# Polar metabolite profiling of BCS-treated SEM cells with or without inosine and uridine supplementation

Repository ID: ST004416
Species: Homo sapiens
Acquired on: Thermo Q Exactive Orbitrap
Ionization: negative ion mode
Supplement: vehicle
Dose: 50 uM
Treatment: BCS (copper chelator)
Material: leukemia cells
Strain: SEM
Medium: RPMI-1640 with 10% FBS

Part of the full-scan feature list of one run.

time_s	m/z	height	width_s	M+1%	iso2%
679	284.268	6.6e4	46	-	-
679	336.859	5.2e4	7	-	-
679	249.062	5.0e4	14	-	-
680	272.041	2.8e5	13	-	-
680	213.079	5.7e4	14	-	-
680	379.068	5.4e4	11	-	-
680	401.055	4.6e4	12	-	-
681	87.009	6.9e5	12	-	-
681	186.005	6.1e5	19	-	-
681	513.090	3.8e5	25	22	-
681	174.938	1.2e5	32	-	-
681	397.043	6.6e4	17	-	-
681	497.078	5.4e4	40	-	-
681	461.093	5.3e4	18	-	-
682	272.992	1.5e5	37	-	-
682	493.064	1.3e5	24	-	-
682	512.094	9.0e4	23	-	-
682	422.039	8.5e4	18	-	-
682	549.053	7.5e4	19	-	-
682	294.055	6.2e4	24	-	-
682	134.026	4.6e4	13	-	-
682	438.034	3.9e4	8	-	-
684	392.036	5.1e5	29	24	-
684	142.016	2.7e5	18	-	-
684	231.015	2.1e5	23	-	-
684	511.074	2.0e5	20	-	-
684	170.995	1.6e5	18	-	-
684	433.062	1.1e5	29	-	-
684	465.069	9.2e4	25	-	-
684	405.067	6.9e4	27	-	-
684	287.041	6.3e4	25	-	-
684	93.035	6.2e4	45	-	-
684	274.002	5.3e4	21	-	-
684	376.041	5.2e4	10	-	-
684	82.961	4.6e4	18	-	-
684	171.008	4.5e4	12	-	-
684	165.045	4.1e4	8	-	-
685	390.036	8.4e5	30	-	-
685	80.965	7.7e5	11	-	-
685	442.017	4.2e5	18	-	-
